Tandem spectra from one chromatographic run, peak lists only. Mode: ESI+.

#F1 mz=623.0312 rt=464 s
| m/z | rel. int. |
|---|---|
| 269.9349 | 4 |
| 289.9425 | 6 |
| 290.9281 | 5 |
| 291.9390 | 4 |
| 331.1846 | 4 |
| 331.9546 | 12 |
| 351.9619 | 5 |
| 353.9542 | 4 |
| 373.9625 | 5 |
| 393.9695 | 20 |
| 395.9659 | 4 |
| 413.9786 | 13 |
| 415.9745 | 12 |
| 455.9873 | 19 |
| 457.9812 | 5 |
| 475.9939 | 21 |
| 477.9899 | 35 |
| 540.0057 | 93 |
| 541.0127 | 12 |
| 558.0157 | 32 |
| 559.0175 | 4 |
| 623.0334 | 100 |

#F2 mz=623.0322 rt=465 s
| m/z | rel. int. |
|---|---|
| 269.9372 | 5 |
| 287.9465 | 4 |
| 289.9435 | 7 |
| 291.9397 | 5 |
| 311.9458 | 5 |
| 331.1880 | 7 |
| 331.9515 | 12 |
| 351.9613 | 9 |
| 353.9511 | 5 |
| 373.9655 | 5 |
| 393.9695 | 22 |
| 413.9778 | 15 |
| 415.9727 | 14 |
| 455.9865 | 20 |
| 457.9812 | 8 |
| 475.9937 | 21 |
| 477.9883 | 41 |
| 478.9865 | 5 |
| 540.0049 | 93 |
| 541.0099 | 12 |
| 558.0172 | 36 |
| 623.0319 | 100 |

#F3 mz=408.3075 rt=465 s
| m/z | rel. int. |
|---|---|
| 107.0912 | 3 |
| 143.0853 | 4 |
| 145.1033 | 8 |
| 147.0849 | 4 |
| 155.0841 | 4 |
| 157.1044 | 3 |
| 173.0987 | 85 |
| 175.1123 | 22 |
| 189.0887 | 6 |
| 191.1088 | 100 |
| 197.1370 | 3 |
| 199.1148 | 3 |
| 201.1270 | 4 |
| 211.1542 | 4 |
| 213.1309 | 4 |
| 215.1424 | 5 |
| 225.1322 | 3 |
| 231.1403 | 5 |
| 241.1591 | 5 |
| 250.1792 | 4 |
| 267.1716 | 3 |
| 393.3136 | 13 |

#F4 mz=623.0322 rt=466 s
| m/z | rel. int. |
|---|---|
| 269.9364 | 5 |
| 289.9465 | 4 |
| 290.9286 | 4 |
| 291.9403 | 5 |
| 331.9546 | 9 |
| 351.9602 | 9 |
| 373.9648 | 4 |
| 393.9706 | 21 |
| 411.9813 | 4 |
| 413.9778 | 12 |
| 415.9711 | 15 |
| 455.9880 | 16 |
| 457.9841 | 6 |
| 475.9918 | 17 |
| 477.9907 | 32 |
| 540.0063 | 92 |
| 541.0071 | 11 |
| 558.0181 | 28 |
| 559.0248 | 4 |
| 620.7068 | 4 |
| 623.0321 | 100 |

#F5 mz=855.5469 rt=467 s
| m/z | rel. int. |
|---|---|
| 125.0984 | 12 |
| 177.1303 | 9 |
| 184.0763 | 10 |
| 209.1195 | 9 |
| 229.1411 | 7 |
| 247.1330 | 10 |
| 257.1942 | 8 |
| 283.0209 | 8 |
| 297.1376 | 9 |
| 297.1646 | 12 |
| 395.2393 | 48 |
| 396.2545 | 8 |
| 431.3111 | 7 |
| 443.3035 | 9 |
| 447.2310 | 8 |
| 483.2906 | 48 |
| 484.3110 | 9 |
| 581.3663 | 23 |
| 582.3654 | 12 |
| 669.4121 | 9 |
| 669.4410 | 12 |
| 855.5425 | 100 |

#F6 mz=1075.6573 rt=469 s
| m/z | rel. int. |
|---|---|
| 333.2036 | 12 |
| 351.2177 | 12 |
| 447.2358 | 11 |
| 587.3597 | 10 |
| 615.3450 | 11 |
| 645.3629 | 14 |
| 669.3940 | 18 |
| 727.4442 | 13 |
| 741.4552 | 11 |
| 755.4355 | 13 |
| 829.4646 | 10 |
| 913.5793 | 10 |
| 915.5449 | 25 |
| 916.5823 | 12 |
| 917.5587 | 18 |
| 929.5534 | 11 |
| 987.5640 | 17 |
| 989.5836 | 11 |
| 1043.6674 | 11 |
| 1073.6416 | 12 |
| 1073.6799 | 12 |
| 1075.6582 | 100 |

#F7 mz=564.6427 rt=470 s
| m/z | rel. int. |
|---|---|
| 109.0705 | 1 |
| 136.1209 | 1 |
| 256.2937 | 1 |
| 281.3080 | 1 |
| 282.2773 | 2 |
| 282.3154 | 1 |
| 284.3240 | 1 |
| 300.2866 | 1 |
| 319.2294 | 1 |
| 333.2043 | 1 |
| 341.3938 | 1 |
| 420.2258 | 1 |
| 452.3175 | 1 |
| 493.2582 | 2 |
| 494.2648 | 1 |
| 503.2439 | 4 |
| 504.2556 | 1 |
| 521.2532 | 1 |
| 522.2613 | 1 |
| 537.2502 | 1 |
| 562.6263 | 2 |
| 564.6417 | 100 |

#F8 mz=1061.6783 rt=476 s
| m/z | rel. int. |
|---|---|
| 333.2040 | 8 |
| 335.2142 | 8 |
| 431.2364 | 11 |
| 671.3816 | 7 |
| 687.3951 | 8 |
| 699.4477 | 8 |
| 701.4592 | 8 |
| 727.4769 | 7 |
| 741.4398 | 8 |
| 813.4764 | 10 |
| 885.5026 | 9 |
| 899.5703 | 10 |
| 901.5721 | 24 |
| 902.5653 | 16 |
| 915.5756 | 15 |
| 916.5878 | 8 |
| 939.5842 | 9 |
| 973.5859 | 30 |
| 974.5932 | 19 |
| 1027.6769 | 8 |
| 1059.6666 | 29 |
| 1061.6761 | 100 |

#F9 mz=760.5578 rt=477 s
| m/z | rel. int. |
|---|---|
| 108.0861 | 4 |
| 119.0895 | 5 |
| 126.0949 | 8 |
| 138.0946 | 24 |
| 145.1036 | 5 |
| 156.1040 | 6 |
| 184.0749 | 100 |
| 185.0782 | 8 |
| 257.2269 | 12 |
| 261.2217 | 5 |
| 272.2581 | 25 |
| 273.2227 | 8 |
| 273.2605 | 4 |
| 274.2533 | 12 |
| 275.2375 | 8 |
| 278.2471 | 6 |
| 290.2476 | 21 |
| 291.2353 | 5 |
| 292.2635 | 8 |
| 308.2564 | 12 |
| 546.4905 | 4 |
| 580.4935 | 5 |

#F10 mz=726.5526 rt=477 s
| m/z | rel. int. |
|---|---|
| 105.0745 | 15 |
| 119.0881 | 10 |
| 131.0886 | 13 |
| 133.1062 | 12 |
| 135.1221 | 8 |
| 145.1051 | 19 |
| 159.1191 | 9 |
| 184.0754 | 40 |
| 191.1805 | 12 |
| 193.1961 | 12 |
| 231.2110 | 8 |
| 245.2263 | 50 |
| 246.2272 | 10 |
| 257.2273 | 56 |
| 258.2328 | 11 |
| 272.2568 | 17 |
| 274.2527 | 100 |
| 275.2382 | 66 |
| 276.2410 | 14 |
| 292.2643 | 30 |
| 528.4730 | 16 |
| 546.4819 | 19 |

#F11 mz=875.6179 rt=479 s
| m/z | rel. int. |
|---|---|
| 175.1130 | 1 |
| 184.0745 | 1 |
| 200.0847 | 1 |
| 267.1707 | 2 |
| 277.2146 | 2 |
| 324.1690 | 5 |
| 325.2220 | 2 |
| 375.3034 | 2 |
| 376.3022 | 2 |
| 431.2858 | 1 |
| 445.2647 | 1 |
| 449.3012 | 100 |
| 450.3041 | 28 |
| 451.3081 | 8 |
| 452.3315 | 1 |
| 467.3102 | 14 |
| 468.3171 | 6 |
| 490.3290 | 1 |
| 785.4921 | 3 |
| 873.5841 | 1 |

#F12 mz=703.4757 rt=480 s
| m/z | rel. int. |
|---|---|
| 184.0764 | 14 |
| 209.1158 | 24 |
| 223.1339 | 25 |
| 247.1306 | 31 |
| 303.1562 | 36 |
| 317.2101 | 25 |
| 335.2155 | 42 |
| 351.1761 | 16 |
| 391.2444 | 33 |
| 446.2618 | 14 |
| 463.2678 | 39 |
| 464.2669 | 16 |
| 475.2682 | 27 |
| 486.2921 | 22 |
| 502.3629 | 15 |
| 503.2938 | 18 |
| 527.2993 | 71 |
| 528.3002 | 24 |
| 597.3773 | 42 |
| 598.3820 | 31 |
| 615.3856 | 100 |
| 616.3908 | 36 |

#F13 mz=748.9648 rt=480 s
| m/z | rel. int. |
|---|---|
| 149.1394 | 9 |
| 155.0126 | 8 |
| 184.0755 | 100 |
| 185.0768 | 13 |
| 265.2499 | 10 |
| 272.2638 | 10 |
| 275.1946 | 9 |
| 276.2599 | 10 |
| 277.2638 | 10 |
| 313.2752 | 10 |
| 320.2924 | 11 |
| 455.2657 | 19 |
| 456.2649 | 13 |
| 530.5042 | 10 |
| 548.4974 | 15 |
| 603.5391 | 10 |
| 604.4888 | 9 |
| 604.5338 | 34 |
| 605.5413 | 36 |
| 606.5471 | 16 |
| 607.5446 | 8 |
| 748.9754 | 25 |

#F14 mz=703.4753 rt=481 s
| m/z | rel. int. |
|---|---|
| 209.1162 | 41 |
| 211.0561 | 45 |
| 223.1327 | 38 |
| 247.1310 | 49 |
| 303.1548 | 31 |
| 317.2108 | 49 |
| 335.2210 | 55 |
| 391.2462 | 40 |
| 403.2424 | 36 |
| 433.2561 | 33 |
| 445.2545 | 41 |
| 446.2622 | 34 |
| 463.2676 | 99 |
| 475.2715 | 33 |
| 487.2661 | 63 |
| 488.2730 | 28 |
| 502.3615 | 39 |
| 503.2986 | 28 |
| 527.3006 | 61 |
| 597.3770 | 41 |
| 615.3863 | 100 |
| 616.3900 | 34 |

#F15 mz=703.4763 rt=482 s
| m/z | rel. int. |
|---|---|
| 184.0744 | 23 |
| 207.1019 | 37 |
| 211.0584 | 27 |
| 223.1291 | 21 |
| 263.1261 | 38 |
| 335.1456 | 27 |
| 335.2184 | 28 |
| 407.2382 | 18 |
| 423.2323 | 26 |
| 435.2342 | 25 |
| 445.2515 | 16 |
| 446.2621 | 37 |
| 447.2688 | 16 |
| 463.2668 | 55 |
| 475.2687 | 22 |
| 487.2675 | 100 |
| 488.2683 | 24 |
| 557.3431 | 36 |
| 575.3526 | 64 |
| 576.3541 | 26 |
| 615.3824 | 36 |
| 616.3834 | 22 |

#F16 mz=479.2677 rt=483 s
| m/z | rel. int. |
|---|---|
| 109.1066 | 2 |
| 111.1193 | 1 |
| 138.0516 | 3 |
| 140.0744 | 1 |
| 148.0507 | 1 |
| 158.1053 | 1 |
| 173.1246 | 2 |
| 175.1099 | 1 |
| 239.2511 | 1 |
| 242.2146 | 1 |
| 245.1577 | 2 |
| 250.1253 | 1 |
| 256.3004 | 3 |
| 284.3293 | 1 |
| 286.1419 | 1 |
| 364.1651 | 1 |
| 379.2578 | 2 |
| 386.0382 | 1 |
| 392.2848 | 1 |
| 395.2894 | 1 |
| 477.3175 | 1 |
| 479.2670 | 100 |

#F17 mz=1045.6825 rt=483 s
| m/z | rel. int. |
|---|---|
| 263.1199 | 7 |
| 445.2546 | 7 |
| 592.6758 | 11 |
| 615.3488 | 7 |
| 715.4308 | 9 |
| 741.4519 | 11 |
| 757.4280 | 10 |
| 758.4277 | 8 |
| 797.4769 | 8 |
| 811.4968 | 7 |
| 831.5466 | 7 |
| 869.5129 | 12 |
| 869.5716 | 8 |
| 870.5042 | 11 |
| 885.5667 | 7 |
| 901.5717 | 8 |
| 957.5924 | 40 |
| 958.5898 | 28 |
| 959.5967 | 12 |
| 1042.6610 | 8 |
| 1043.6637 | 37 |
| 1045.6815 | 100 |

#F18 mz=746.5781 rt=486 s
| m/z | rel. int. |
|---|---|
| 147.1218 | 16 |
| 184.0759 | 55 |
| 205.1963 | 18 |
| 223.2054 | 11 |
| 247.2425 | 12 |
| 254.2467 | 13 |
| 259.2418 | 44 |
| 260.2400 | 13 |
| 272.2595 | 55 |
| 276.2686 | 86 |
| 277.2584 | 42 |
| 282.2776 | 36 |
| 294.2780 | 100 |
| 295.2810 | 22 |
| 530.4938 | 22 |
| 548.5032 | 30 |
| 549.5054 | 13 |
| 566.5123 | 41 |
| 567.5146 | 19 |
| 603.5340 | 40 |
| 604.5370 | 19 |
| 605.5436 | 11 |

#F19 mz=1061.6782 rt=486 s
| m/z | rel. int. |
|---|---|
| 333.2028 | 19 |
| 431.2411 | 15 |
| 543.3220 | 14 |
| 589.3378 | 13 |
| 599.3556 | 19 |
| 629.3619 | 13 |
| 685.3879 | 13 |
| 699.4556 | 13 |
| 701.4557 | 13 |
| 727.4490 | 15 |
| 743.4653 | 14 |
| 745.4565 | 17 |
| 813.4735 | 13 |
| 889.5669 | 14 |
| 890.5810 | 16 |
| 901.5608 | 16 |
| 971.5660 | 16 |
| 973.5922 | 49 |
| 974.5931 | 19 |
| 1057.6615 | 14 |
| 1059.6615 | 50 |
| 1061.6831 | 100 |

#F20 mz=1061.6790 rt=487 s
| m/z | rel. int. |
|---|---|
| 333.2034 | 11 |
| 335.2201 | 9 |
| 577.3252 | 11 |
| 599.3536 | 9 |
| 615.3549 | 9 |
| 629.3638 | 10 |
| 683.4500 | 9 |
| 727.4441 | 10 |
| 737.4641 | 10 |
| 741.4515 | 13 |
| 755.4686 | 14 |
| 801.4754 | 12 |
| 813.4929 | 11 |
| 843.5599 | 9 |
| 887.5548 | 10 |
| 889.5675 | 14 |
| 901.5665 | 14 |
| 955.5773 | 9 |
| 973.5898 | 55 |
| 974.5971 | 31 |
| 1059.6641 | 27 |
| 1061.6826 | 100 |

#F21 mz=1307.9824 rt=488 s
| m/z | rel. int. |
|---|---|
| 451.3168 | 100 |
| 452.3203 | 30 |
| 453.3235 | 5 |
| 469.3282 | 22 |
| 470.3315 | 7 |
| 471.3318 | 1 |
| 492.3447 | 1 |
| 879.6477 | 7 |
| 880.6517 | 5 |
| 881.6558 | 1 |

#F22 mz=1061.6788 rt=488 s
| m/z | rel. int. |
|---|---|
| 265.1397 | 6 |
| 333.2027 | 12 |
| 571.3605 | 7 |
| 587.3514 | 9 |
| 613.3705 | 6 |
| 615.3482 | 6 |
| 629.3690 | 9 |
| 641.3682 | 7 |
| 671.3793 | 7 |
| 683.4490 | 6 |
| 699.4460 | 7 |
| 755.4698 | 8 |
| 813.4805 | 12 |
| 827.4952 | 6 |
| 843.5532 | 7 |
| 867.5598 | 6 |
| 901.5679 | 10 |
| 973.5883 | 73 |
| 974.5934 | 42 |
| 975.5915 | 15 |
| 1059.6672 | 11 |
| 1061.6809 | 100 |

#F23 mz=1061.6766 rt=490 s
| m/z | rel. int. |
|---|---|
| 333.2026 | 9 |
| 335.2185 | 8 |
| 571.3547 | 7 |
| 603.3509 | 8 |
| 629.3658 | 11 |
| 715.4465 | 8 |
| 741.4520 | 9 |
| 755.4689 | 13 |
| 756.4728 | 7 |
| 795.4702 | 8 |
| 811.4991 | 7 |
| 813.4760 | 18 |
| 814.4830 | 9 |
| 827.4919 | 8 |
| 843.5581 | 10 |
| 867.5616 | 9 |
| 901.5715 | 15 |
| 902.5749 | 9 |
| 973.5904 | 67 |
| 974.5944 | 41 |
| 975.5989 | 13 |
| 1061.6805 | 100 |

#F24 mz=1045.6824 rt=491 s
| m/z | rel. int. |
|---|---|
| 333.2028 | 15 |
| 615.3578 | 10 |
| 683.4453 | 11 |
| 699.4495 | 9 |
| 701.4594 | 9 |
| 715.4530 | 8 |
| 717.4553 | 9 |
| 741.4682 | 8 |
| 755.4794 | 14 |
| 773.4803 | 11 |
| 797.4850 | 18 |
| 798.4806 | 11 |
| 811.4954 | 10 |
| 867.5699 | 8 |
| 885.5746 | 21 |
| 886.5807 | 11 |
| 957.5956 | 64 |
| 958.5939 | 38 |
| 959.6044 | 9 |
| 1027.6825 | 8 |
| 1043.6801 | 19 |
| 1045.6843 | 100 |

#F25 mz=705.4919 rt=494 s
| m/z | rel. int. |
|---|---|
| 184.0770 | 10 |
| 198.0519 | 9 |
| 207.1014 | 21 |
| 211.0582 | 20 |
| 223.1312 | 17 |
| 263.1256 | 23 |
| 303.1599 | 10 |
| 335.2184 | 23 |
| 391.2452 | 14 |
| 423.2362 | 11 |
| 446.2628 | 17 |
| 463.2668 | 61 |
| 464.2661 | 18 |
| 475.2671 | 18 |
| 487.2677 | 100 |
| 488.2678 | 30 |
| 557.3452 | 21 |
| 575.3565 | 46 |
| 576.3611 | 15 |
| 599.3932 | 13 |
| 617.4033 | 65 |
| 618.4012 | 23 |

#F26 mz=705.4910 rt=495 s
| m/z | rel. int. |
|---|---|
| 207.1000 | 29 |
| 223.1347 | 14 |
| 263.1253 | 33 |
| 303.1573 | 12 |
| 335.1450 | 19 |
| 335.2200 | 22 |
| 391.2432 | 16 |
| 405.2225 | 12 |
| 423.2335 | 32 |
| 435.2332 | 25 |
| 463.2664 | 59 |
| 475.2676 | 18 |
| 487.2654 | 100 |
| 488.2679 | 32 |
| 557.3424 | 42 |
| 559.3622 | 13 |
| 575.3538 | 64 |
| 576.3637 | 18 |
| 577.3677 | 21 |
| 599.3901 | 11 |
| 617.4038 | 45 |
| 618.4080 | 18 |

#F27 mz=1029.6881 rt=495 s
| m/z | rel. int. |
|---|---|
| 631.3869 | 8 |
| 699.4416 | 11 |
| 701.4550 | 9 |
| 717.4700 | 10 |
| 727.4725 | 8 |
| 757.4839 | 9 |
| 769.4861 | 9 |
| 797.4744 | 9 |
| 811.5042 | 9 |
| 867.6049 | 11 |
| 868.5696 | 9 |
| 869.5742 | 14 |
| 883.5760 | 12 |
| 885.5714 | 10 |
| 886.5812 | 8 |
| 939.5766 | 17 |
| 940.5790 | 12 |
| 941.5986 | 49 |
| 942.6033 | 21 |
| 943.6039 | 13 |
| 1027.6720 | 28 |
| 1029.6857 | 100 |

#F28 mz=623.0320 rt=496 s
| m/z | rel. int. |
|---|---|
| 269.9390 | 4 |
| 289.9440 | 8 |
| 291.9376 | 4 |
| 329.9558 | 5 |
| 331.9522 | 12 |
| 351.9596 | 10 |
| 373.9630 | 5 |
| 393.9702 | 21 |
| 395.9637 | 4 |
| 413.9750 | 14 |
| 415.9704 | 14 |
| 455.9869 | 18 |
| 457.9798 | 5 |
| 463.3376 | 5 |
| 475.9935 | 20 |
| 477.9876 | 38 |
| 478.9832 | 4 |
| 540.0049 | 95 |
| 541.0070 | 12 |
| 558.0161 | 30 |
| 620.7045 | 7 |
| 623.0327 | 100 |

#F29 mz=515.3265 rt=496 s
| m/z | rel. int. |
|---|---|
| 104.0977 | 2 |
| 109.1061 | 2 |
| 133.1018 | 3 |
| 147.1223 | 3 |
| 197.0385 | 13 |
| 198.0392 | 3 |
| 215.0456 | 11 |
| 253.0934 | 3 |
| 283.1162 | 2 |
| 291.0765 | 45 |
| 292.0772 | 4 |
| 347.1388 | 78 |
| 348.1424 | 16 |
| 349.1451 | 4 |
| 385.1919 | 3 |
| 403.2014 | 100 |
| 404.2060 | 27 |
| 405.1743 | 2 |
| 405.2091 | 5 |
| 441.2548 | 4 |
| 459.2655 | 13 |
| 460.2518 | 2 |

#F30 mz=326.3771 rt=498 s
| m/z | rel. int. |
|---|---|
| 159.1065 | 1 |
| 186.2242 | 2 |
| 187.1784 | 2 |
| 190.1008 | 2 |
| 236.1066 | 1 |
| 256.2447 | 2 |
| 284.3287 | 26 |
| 285.3353 | 4 |
| 324.3242 | 6 |
| 324.3794 | 2 |
| 326.3762 | 100 |

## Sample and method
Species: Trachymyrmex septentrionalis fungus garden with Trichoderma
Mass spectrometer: impact
Study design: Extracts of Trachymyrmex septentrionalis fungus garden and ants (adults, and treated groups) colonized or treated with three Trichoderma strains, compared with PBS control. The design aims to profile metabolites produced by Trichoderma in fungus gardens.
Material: fungus garden
Extract: dichloromethane-methanol 2:1
Treatment: Trichoderma sp. JKS1921
Title: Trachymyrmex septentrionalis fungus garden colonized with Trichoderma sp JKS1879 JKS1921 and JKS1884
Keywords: Fungus garden, Trichoderma
